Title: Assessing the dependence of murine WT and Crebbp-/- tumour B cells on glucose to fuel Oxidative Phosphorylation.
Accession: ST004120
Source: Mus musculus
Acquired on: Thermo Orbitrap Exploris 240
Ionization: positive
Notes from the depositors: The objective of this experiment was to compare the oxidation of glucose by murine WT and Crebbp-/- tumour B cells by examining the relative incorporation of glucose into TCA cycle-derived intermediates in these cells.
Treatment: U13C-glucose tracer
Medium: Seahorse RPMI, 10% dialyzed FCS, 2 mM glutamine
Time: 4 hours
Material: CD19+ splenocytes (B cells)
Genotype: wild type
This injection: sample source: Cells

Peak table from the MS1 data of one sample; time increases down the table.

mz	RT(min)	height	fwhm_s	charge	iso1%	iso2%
551.211	2.83	4.0e4	23	-	-	-
212.089	2.85	2.8e5	17	-	-	-
461.139	2.85	7.0e4	18	-	-	-
657.256	2.85	5.4e4	23	-	-	-
425.188	2.85	4.3e4	89	-	-	-
212.089	2.86	2.8e5	24	-	-	-
406.203	2.86	5.3e4	68	-	-	-
236.073	2.88	1.5e5	77	-	-	-
340.123	2.88	5.9e4	28	-	-	-
253.180	2.89	4.8e4	149	-	-	-
249.123	2.89	4.7e4	19	-	-	-
171.102	2.89	3.9e4	15	-	-	-
212.099	2.91	4.7e5	13	-	-	-
152.047	2.91	6.5e4	32	-	-	-
212.103	2.93	1.9e5	8	-	-	-
239.106	2.94	7.7e5	14	-	-	-
180.066	2.94	2.2e5	10	-	-	-
212.109	2.94	5.8e4	12	-	-	-
242.100	2.96	1.5e5	11	-	-	-
318.279	2.96	6.1e4	18	-	-	-
285.181	2.96	4.2e4	20	-	-	-
368.042	2.97	4.0e4	5	-	-	-
194.085	3.00	7.2e5	4	-	-	-
150.113	3.00	3.1e5	12	-	-	-
157.170	3.00	9.0e4	43	-	-	-
405.190	3.00	4.2e4	26	-	-	-
186.124	3.04	2.9e5	52	-	-	-
212.033	3.04	8.1e4	57	-	-	-
90.055	3.04	4.0e4	96	-	-	-
166.975	3.08	5.2e4	57	-	-	-
245.096	3.08	4.3e4	8	-	-	-
189.123	3.10	6.5e4	10	-	-	-
97.040	3.10	6.2e4	16	-	-	-
484.209	3.11	1.6e5	10	1	27	-
213.101	3.11	9.3e4	17	-	-	-
272.117	3.11	6.3e4	8	-	-	-
269.101	3.11	5.1e4	9	-	-	-
479.192	3.13	7.1e5	10	1	20	6
273.121	3.13	5.2e5	10	1	20	9
423.084	3.14	8.6e4	9	-	-	-
634.172	3.14	5.1e4	10	-	-	-
343.186	3.14	4.5e4	81	-	-	-
276.181	3.16	4.2e5	12	1	13	-
401.102	3.16	1.3e5	11	-	-	-
612.190	3.16	6.9e4	10	-	-	-
211.997	3.16	5.8e4	11	-	-	-
122.097	3.18	6.1e5	27	-	-	-
179.126	3.18	5.1e4	66	-	-	-
185.154	3.18	4.4e4	53	-	-	-
241.204	3.18	4.4e4	16	-	-	-
194.085	3.19	7.1e5	12	-	-	-
374.327	3.19	9.4e4	27	-	-	-
212.052	3.21	4.2e4	30	-	-	-
421.201	3.21	4.2e4	18	-	-	-
178.123	3.22	3.9e5	67	-	-	-
279.159	3.22	7.7e4	164	-	-	-
316.069	3.24	7.7e4	79	-	-	-
212.088	3.28	2.6e5	71	-	-	-
421.174	3.28	5.4e4	42	-	-	-
136.062	3.30	1.9e5	10	-	-	-
338.342	3.30	4.0e4	72	-	-	-
174.112	3.32	4.0e4	62	-	-	-
96.045	3.33	3.0e5	13	-	-	-
114.055	3.35	4.7e4	37	-	-	-
85.076	3.36	6.1e5	6	-	-	-
103.087	3.36	4.6e5	4	-	-	-
98.071	3.36	3.5e5	4	-	-	-
212.090	3.36	3.2e5	42	-	-	-
124.087	3.36	1.2e5	4	-	-	-
241.216	3.36	7.5e4	231	-	-	-
194.085	3.38	7.6e5	10	-	-	-
210.134	3.39	1.7e5	13	-	-	-
175.108	3.42	6.2e4	12	-	-	-
264.159	3.44	4.8e4	44	-	-	-
461.139	3.44	4.2e4	27	-	-	-
114.066	3.49	2.8e5	10	-	-	-
122.097	3.50	6.0e5	7	-	-	-
325.154	3.50	6.1e4	9	-	-	-
104.107	3.55	6.5e4	9	-	-	-
103.087	3.56	7.4e5	4	-	-	-
98.071	3.56	4.0e5	6	-	-	-
124.087	3.56	2.2e5	7	-	-	-
101.071	3.56	1.8e5	4	-	-	-
213.101	3.56	1.1e5	28	-	-	-
140.082	3.56	4.7e4	17	-	-	-
175.133	3.58	4.6e4	50	-	-	-
122.097	3.60	6.3e5	11	-	-	-
320.295	3.60	4.5e4	28	-	-	-
145.061	3.60	4.4e4	9	-	-	-
167.090	3.64	2.2e5	12	-	-	-
189.073	3.64	2.1e5	15	-	-	-
377.174	3.64	7.0e4	12	-	-	-
120.081	3.66	3.2e5	10	1	9	-
229.155	3.66	1.1e5	18	-	-	-
548.297	3.66	4.1e4	11	-	-	-
249.123	3.66	4.0e4	7	-	-	-
183.138	3.67	4.3e4	70	-	-	-
404.185	3.69	4.9e4	10	-	-	-
364.342	3.69	4.7e4	102	-	-	-
530.143	3.72	6.0e4	11	-	-	-
